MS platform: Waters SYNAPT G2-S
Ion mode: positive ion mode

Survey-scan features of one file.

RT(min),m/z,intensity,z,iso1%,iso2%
10.82,489.658,3.1e2,-,-,-
10.82,133.065,2.5e2,-,-,-
10.82,82.998,2.3e2,-,-,-
10.83,411.286,3.8e2,-,-,-
10.83,1064.337,3.5e2,-,-,-
10.83,1042.359,4.3e2,-,-,-
10.83,978.330,3.1e2,-,-,-
10.83,139.123,2.6e2,-,-,-
10.84,194.119,3.0e2,-,-,-
10.84,293.210,2.3e2,-,-,-
10.84,230.248,5.7e2,-,-,-
10.84,950.288,2.6e2,-,-,-
10.84,655.574,2.4e2,-,-,-
10.84,281.251,2.4e2,-,-,-
10.85,279.232,5.4e2,-,-,-
10.85,310.236,4.9e2,-,-,-
10.85,517.698,4.4e2,2,65,-
10.85,523.256,4.1e2,-,-,-
10.85,284.328,3.3e2,-,-,-
10.85,605.548,3.1e2,-,-,-
10.86,769.120,4.9e2,-,-,-
10.86,366.279,3.5e2,-,-,-
10.86,1052.344,3.1e2,-,-,-
10.86,513.370,2.8e2,-,-,-
10.86,630.543,2.7e2,-,-,-
10.86,383.224,2.5e2,-,-,-
10.86,351.299,2.2e2,-,-,-
10.86,790.106,2.2e2,-,-,-
10.86,410.289,5.1e2,-,-,-
10.86,503.174,3.8e2,-,-,-
10.86,1043.354,3.0e2,-,-,-
10.86,106.087,3.6e2,-,-,-
10.86,159.059,2.4e2,-,-,-
10.86,308.209,2.2e2,-,-,-
10.87,523.259,5.8e2,-,-,-
10.87,1022.354,3.8e2,-,-,-
10.87,512.190,3.5e2,-,-,-
10.87,259.255,3.0e2,-,-,-
10.87,150.113,2.4e2,-,-,-
10.87,1022.373,4.5e2,-,-,-
10.88,327.236,3.5e2,-,-,-
10.88,111.092,5.0e2,-,-,-
10.88,541.270,3.4e2,-,-,-
10.88,366.282,2.4e2,-,-,-
10.88,475.646,2.3e2,-,-,-
10.88,283.263,2.9e2,-,-,-
10.90,529.656,2.5e2,-,-,-
10.90,385.240,3.3e2,-,-,-
10.90,383.272,2.3e2,-,-,-
10.91,521.678,3.1e2,-,-,-
10.91,411.306,2.9e2,-,-,-
10.91,385.567,2.3e2,-,-,-
10.91,133.065,2.6e2,-,-,-
10.91,411.278,2.3e2,-,-,-
10.91,1042.352,4.2e2,1,37,-
10.91,411.284,3.8e2,-,-,-
10.92,149.024,3.5e2,-,-,-
10.92,512.189,3.1e2,-,-,-
10.92,770.128,2.7e2,-,-,-
10.92,82.998,2.5e2,-,-,-
10.92,385.234,2.4e2,-,-,-
10.92,170.129,2.4e2,-,-,-
10.92,1052.336,3.6e2,-,-,-
10.92,978.322,3.5e2,-,-,-
10.92,59.060,2.3e2,-,-,-
10.95,372.328,5.6e2,-,-,-
10.96,183.194,3.0e2,-,-,-
10.96,337.104,5.8e2,-,-,-
10.96,285.290,5.6e2,-,-,-
10.96,261.127,3.9e2,-,-,-
10.97,1022.381,3.7e2,-,-,-
10.97,411.294,2.2e2,-,-,-
10.98,529.659,2.9e2,-,-,-
10.99,383.221,3.6e2,-,-,-
10.99,421.291,2.3e2,-,-,-
11.00,517.695,4.0e2,-,-,-
11.00,327.237,3.4e2,-,-,-
11.00,301.288,4.7e2,-,-,-
11.00,1052.330,3.6e2,1,58,-
11.00,284.334,3.1e2,-,-,-
11.00,385.239,3.1e2,-,-,-
11.00,1005.335,2.8e2,-,-,-
11.01,343.300,4.2e2,-,-,-
11.01,769.132,3.9e2,1,69,-
11.01,503.176,3.1e2,-,-,-
11.01,429.039,3.1e2,-,-,-
11.01,319.224,3.0e2,-,-,-
11.01,605.547,3.7e2,-,-,-
11.01,343.227,2.2e2,-,-,-
11.01,769.127,5.1e2,-,-,-
11.01,1004.340,4.7e2,-,-,-
11.01,281.247,4.4e2,-,-,-
11.01,1006.337,3.3e2,-,-,-
11.01,593.337,2.2e2,-,-,-
11.02,171.150,3.9e2,-,-,-
11.02,411.305,3.1e2,-,-,-
11.02,245.227,2.5e2,-,-,-
11.02,513.370,3.6e2,-,-,-
11.02,343.230,2.9e2,-,-,-
11.02,656.571,2.3e2,-,-,-
11.03,411.299,3.3e2,-,-,-
11.03,346.311,3.1e2,-,-,-
11.03,628.533,2.9e2,-,-,-
11.03,124.088,2.8e2,-,-,-
11.03,366.277,2.6e2,-,-,-
11.03,62.061,2.3e2,-,-,-
11.03,288.252,4.2e2,-,-,-
11.03,161.059,3.5e2,-,-,-
11.03,170.130,3.0e2,-,-,-
11.03,503.170,2.7e2,-,-,-
11.03,911.554,2.7e2,-,-,-
11.03,337.107,4.9e2,-,-,-
11.03,655.566,3.7e2,-,-,-
11.03,489.661,2.6e2,-,-,-
11.03,345.245,2.4e2,-,-,-
11.04,266.211,3.8e2,-,-,-
11.04,567.232,3.7e2,-,-,-
11.04,1052.340,2.3e2,-,-,-
11.04,604.541,3.4e2,-,-,-
11.04,627.536,5.8e2,-,-,-
11.05,311.128,4.0e2,-,-,-
11.05,227.201,2.7e2,-,-,-
11.05,631.565,2.4e2,-,-,-
11.05,245.230,2.4e2,-,-,-
11.05,1028.328,3.7e2,-,-,-
11.05,159.059,2.4e2,-,-,-
11.08,1023.372,3.2e2,-,-,-
11.08,136.062,5.8e2,-,-,-
11.08,541.271,4.7e2,-,-,-
11.08,496.342,3.2e2,-,-,-
11.08,139.123,2.7e2,-,-,-
11.08,1132.455,2.5e2,-,-,-
11.08,241.236,3.7e2,-,-,-
11.08,631.555,3.3e2,-,-,-
11.08,259.255,2.7e2,-,-,-
11.09,1004.325,4.3e2,-,-,-
11.09,124.025,3.2e2,-,-,-
11.09,341.096,2.9e2,-,-,-
11.09,508.002,5.3e2,-,-,-
11.09,310.235,3.5e2,-,-,-
11.09,150.113,2.3e2,-,-,-
11.09,308.207,2.3e2,-,-,-
11.09,385.564,2.3e2,-,-,-
11.09,1042.342,5.1e2,-,-,-
11.09,410.025,2.6e2,-,-,-
11.10,311.124,4.3e2,-,-,-
11.10,105.034,2.9e2,-,-,-
11.11,230.249,3.7e2,-,-,-
11.11,261.126,2.7e2,-,-,-
11.11,341.093,4.2e2,-,-,-
11.11,1005.337,2.6e2,-,-,-
11.11,421.287,2.4e2,-,-,-
11.11,346.312,3.2e2,-,-,-
11.11,194.118,3.1e2,-,-,-
11.11,628.538,2.9e2,-,-,-
11.11,330.253,2.3e2,-,-,-
11.11,631.563,2.2e2,-,-,-
11.12,685.515,3.2e2,-,-,-
11.12,385.062,4.8e2,-,-,-
11.12,329.255,3.2e2,-,-,-
11.12,411.310,2.9e2,-,-,-
11.12,1022.366,5.4e2,-,-,-
11.12,288.254,3.9e2,-,-,-
11.12,383.223,3.1e2,-,-,-
11.12,978.319,2.8e2,-,-,-
11.12,397.286,2.3e2,-,-,-
11.12,790.556,2.2e2,-,-,-
11.13,1032.350,4.7e2,-,-,-
11.13,383.267,3.0e2,-,-,-
11.13,475.647,2.5e2,-,-,-
11.13,504.682,4.4e2,-,-,-
11.13,655.558,3.9e2,-,-,-
11.13,604.535,3.6e2,-,-,-
11.13,103.076,3.4e2,-,-,-
11.13,656.569,3.3e2,-,-,-
11.14,187.145,4.3e2,-,-,-
11.14,655.564,4.1e2,-,-,-
11.14,175.134,3.4e2,-,-,-
11.14,359.240,2.9e2,-,-,-
11.14,1008.359,2.9e2,-,-,-
11.14,410.291,2.8e2,-,-,-
11.14,355.153,5.1e2,-,-,-
11.14,1023.374,2.2e2,-,-,-
11.16,503.176,2.5e2,-,-,-
11.18,311.126,2.3e2,-,-,-
11.20,511.693,3.7e2,-,-,-
11.20,133.065,3.5e2,-,-,-
11.20,301.074,3.1e2,-,-,-
11.20,1042.340,4.6e2,-,-,-
11.20,1004.336,3.2e2,-,-,-
11.20,411.278,2.6e2,-,-,-
11.21,369.243,3.8e2,-,-,-
11.21,170.129,3.4e2,-,-,-
11.21,685.518,3.3e2,-,-,-
11.21,285.289,3.2e2,-,-,-
11.21,187.145,2.6e2,-,-,-
11.22,111.092,4.9e2,-,-,-
11.22,1030.365,4.5e2,-,-,-
11.22,521.678,3.9e2,-,-,-
11.22,566.732,5.3e2,-,-,-
11.22,175.133,4.4e2,-,-,-
11.22,283.262,3.4e2,-,-,-
11.22,140.003,3.4e2,-,-,-
11.22,529.658,3.2e2,-,-,-
11.22,1005.339,2.4e2,-,-,-
11.24,149.060,4.4e2,-,-,-
11.25,911.555,3.9e2,-,-,-
11.25,355.287,2.5e2,-,-,-
11.25,321.242,2.3e2,-,-,-
11.25,241.236,3.1e2,-,-,-
11.25,359.237,2.7e2,-,-,-
11.26,337.105,4.7e2,-,-,-
11.26,631.559,4.6e2,-,-,-
11.26,516.188,4.0e2,-,-,-
11.26,346.309,2.9e2,-,-,-
11.26,139.124,2.3e2,-,-,-
11.26,523.264,3.2e2,-,-,-
11.26,1064.327,2.5e2,-,-,-
11.26,369.243,4.0e2,-,-,-
11.26,1023.367,2.2e2,-,-,-
11.28,366.279,3.3e2,-,-,-
11.28,263.237,2.5e2,-,-,-
11.28,1008.353,2.4e2,-,-,-
11.28,279.229,3.7e2,-,-,-
11.28,1032.364,3.4e2,-,-,-
11.28,1034.372,3.3e2,-,-,-
11.28,411.284,3.1e2,-,-,-
11.28,1064.334,3.0e2,-,-,-
11.28,355.155,3.0e2,-,-,-
11.28,330.315,3.5e2,-,-,-
11.28,341.305,2.5e2,-,-,-
11.28,912.560,2.4e2,-,-,-
11.28,170.098,2.2e2,-,-,-
11.29,266.209,4.9e2,-,-,-
11.29,350.253,2.9e2,-,-,-
11.29,183.112,2.8e2,-,-,-
11.29,281.246,2.7e2,-,-,-
11.29,261.128,3.3e2,-,-,-
11.29,319.224,3.3e2,-,-,-
11.29,516.678,4.4e2,-,-,-
11.29,410.028,3.4e2,-,-,-
11.29,417.336,2.9e2,-,-,-
11.29,606.549,2.5e2,-,-,-
11.30,279.232,5.0e2,-,-,-
11.30,523.256,4.2e2,-,-,-
11.30,337.104,3.8e2,-,-,-
11.30,301.287,2.7e2,-,-,-
11.30,171.149,3.9e2,-,-,-
11.30,385.564,2.8e2,-,-,-
11.30,259.256,2.8e2,-,-,-
11.30,686.517,2.3e2,-,-,-
11.30,230.248,2.2e2,-,-,-
11.30,641.551,2.6e2,-,-,-
11.30,604.530,2.4e2,-,-,-
11.31,359.242,3.3e2,-,-,-
11.31,345.244,3.2e2,-,-,-
11.31,567.229,2.5e2,-,-,-
11.33,261.124,3.6e2,-,-,-
11.33,1052.332,2.4e2,-,-,-
11.33,330.320,4.8e2,-,-,-
11.33,194.118,3.9e2,-,-,-
11.33,411.280,3.0e2,-,-,-
11.33,149.024,2.5e2,-,-,-
11.34,228.267,5.5e2,-,-,-
11.34,310.238,3.8e2,-,-,-
11.34,325.211,2.2e2,-,-,-
11.34,1022.381,5.3e2,-,-,-
11.34,1042.364,4.5e2,-,-,-
11.34,566.731,4.2e2,-,-,-
11.34,523.263,3.8e2,-,-,-
11.34,382.256,2.3e2,-,-,-
11.34,413.294,2.6e2,-,-,-
11.35,161.060,5.2e2,-,-,-
11.35,321.238,3.1e2,-,-,-
11.36,343.226,2.7e2,-,-,-
11.37,228.269,5.6e2,-,-,-
11.37,606.559,2.3e2,-,-,-
11.37,227.204,2.2e2,-,-,-
11.37,513.377,4.3e2,-,-,-
11.37,355.157,2.8e2,-,-,-
11.38,341.093,4.9e2,-,-,-
11.38,508.007,4.5e2,-,-,-
11.38,593.334,3.0e2,-,-,-
11.38,308.207,2.9e2,-,-,-
11.39,200.200,2.9e2,-,-,-
11.39,355.151,2.5e2,-,-,-
11.39,912.560,2.3e2,-,-,-
11.39,301.284,5.1e2,-,-,-
11.39,504.677,4.0e2,-,-,-
11.39,297.243,3.6e2,-,-,-
11.39,1043.370,2.8e2,-,-,-
11.44,399.178,4.2e2,-,-,-
11.44,297.238,4.0e2,-,-,-
11.45,1061.827,2.2e2,-,-,-
11.46,605.558,3.3e2,-,-,-
11.47,327.078,4.7e2,-,-,-
11.47,504.177,3.0e2,-,-,-
11.47,230.086,2.6e2,-,-,-
11.47,103.077,2.4e2,-,-,-
11.47,1030.332,3.7e2,-,-,-
11.47,814.559,3.0e2,-,-,-
11.47,194.116,3.0e2,-,-,-
11.47,281.249,2.5e2,-,-,-
11.47,359.242,2.2e2,-,-,-
11.47,1086.315,5.7e2,-,-,-
11.47,415.154,4.9e2,-,-,-
11.47,413.308,3.7e2,-,-,-
11.47,385.234,2.8e2,-,-,-
11.47,343.230,2.8e2,-,-,-
11.47,350.253,2.4e2,-,-,-
11.50,522.681,4.2e2,-,-,-
11.50,532.667,3.4e2,-,-,-
11.50,1072.313,2.8e2,-,-,-
11.50,1066.316,2.5e2,-,-,-
11.50,1108.295,2.4e2,-,-,-
11.50,319.225,2.3e2,-,-,-
11.50,1020.311,4.3e2,-,-,-
11.50,656.570,4.2e2,-,-,-
11.50,327.235,3.7e2,-,-,-
11.50,496.341,2.9e2,-,-,-
11.50,337.100,2.8e2,-,-,-
11.50,262.129,2.2e2,-,-,-
11.51,1059.306,4.4e2,1,79,110
11.51,430.042,2.6e2,-,-,-
11.51,1081.290,2.3e2,-,-,-
11.52,124.025,3.7e2,-,-,-
11.52,445.224,3.1e2,-,-,-
11.52,509.683,2.5e2,-,-,-
11.52,97.101,2.5e2,-,-,-
11.52,1040.839,2.5e2,-,-,-
11.52,504.185,2.4e2,-,-,-
11.53,241.236,5.1e2,-,-,-
11.54,435.250,3.2e2,-,-,-
11.54,386.065,5.2e2,-,-,-
11.54,1066.337,4.4e2,-,-,-
11.54,1081.311,3.8e2,-,-,-
11.54,467.204,3.7e2,-,-,-
11.54,345.244,3.4e2,-,-,-
11.54,477.296,2.6e2,-,-,-
11.54,308.206,2.5e2,-,-,-
11.54,1006.347,5.8e2,-,-,-
11.54,606.554,3.4e2,-,-,-
11.54,403.316,2.8e2,-,-,-
11.55,1039.339,5.5e2,-,-,-
11.55,170.129,4.8e2,-,-,-
11.55,616.323,4.2e2,-,-,-
11.55,95.086,3.8e2,-,-,-
11.55,511.350,3.5e2,-,-,-
11.55,1045.360,3.5e2,-,-,-
11.55,1061.817,3.1e2,-,-,-
11.55,1004.328,2.5e2,-,-,-
11.55,523.357,2.4e2,-,-,-
11.56,1086.306,5.1e2,1,68,-
11.56,927.539,4.2e2,-,-,-
11.56,593.346,4.1e2,-,-,-
11.56,245.229,4.1e2,-,-,-
11.56,1072.317,3.9e2,-,-,-
11.56,332.332,3.1e2,-,-,-
11.56,330.254,2.7e2,-,-,-
11.56,327.230,2.7e2,-,-,-
11.57,1045.349,4.5e2,-,-,-
11.57,473.322,3.7e2,-,-,-
11.57,604.528,4.5e2,-,-,-
11.57,509.006,4.3e2,-,-,-
11.57,912.572,4.1e2,-,-,-
11.57,297.240,4.1e2,-,-,-
11.57,321.241,2.7e2,-,-,-
11.58,1039.842,5.6e2,2,70,-
11.58,1031.357,4.8e2,-,-,-
11.58,1006.356,4.2e2,-,-,-
11.58,235.243,2.3e2,-,-,-
11.58,403.319,5.1e2,-,-,-
11.58,770.111,4.9e2,-,-,-
11.58,569.303,4.7e2,-,-,-
11.58,927.542,3.7e2,-,-,-
11.58,105.034,3.6e2,-,-,-
11.58,1050.839,3.6e2,-,-,-
11.58,1052.331,3.0e2,-,-,-
11.58,194.121,2.7e2,-,-,-
11.58,1034.378,2.5e2,-,-,-
11.58,383.330,2.4e2,-,-,-
11.58,345.277,2.3e2,-,-,-
11.58,258.279,5.8e2,-,-,-
11.58,1066.334,4.1e2,-,-,-
11.58,150.113,3.7e2,-,-,-
11.58,445.222,3.6e2,-,-,-
11.58,1081.298,3.5e2,-,-,-
11.58,175.133,2.8e2,-,-,-
11.58,533.172,2.7e2,-,-,-
11.58,123.117,2.6e2,-,-,-
11.58,451.220,2.4e2,-,-,-
11.59,633.332,5.1e2,-,-,-
11.59,656.573,3.7e2,-,-,-
11.59,567.320,3.5e2,-,-,-
11.59,790.550,2.9e2,-,-,-
11.59,1062.319,2.6e2,-,-,-
11.59,1018.348,2.6e2,-,-,-
11.60,325.211,2.6e2,-,-,-
11.60,591.532,2.2e2,-,-,-
11.61,357.241,2.7e2,-,-,-
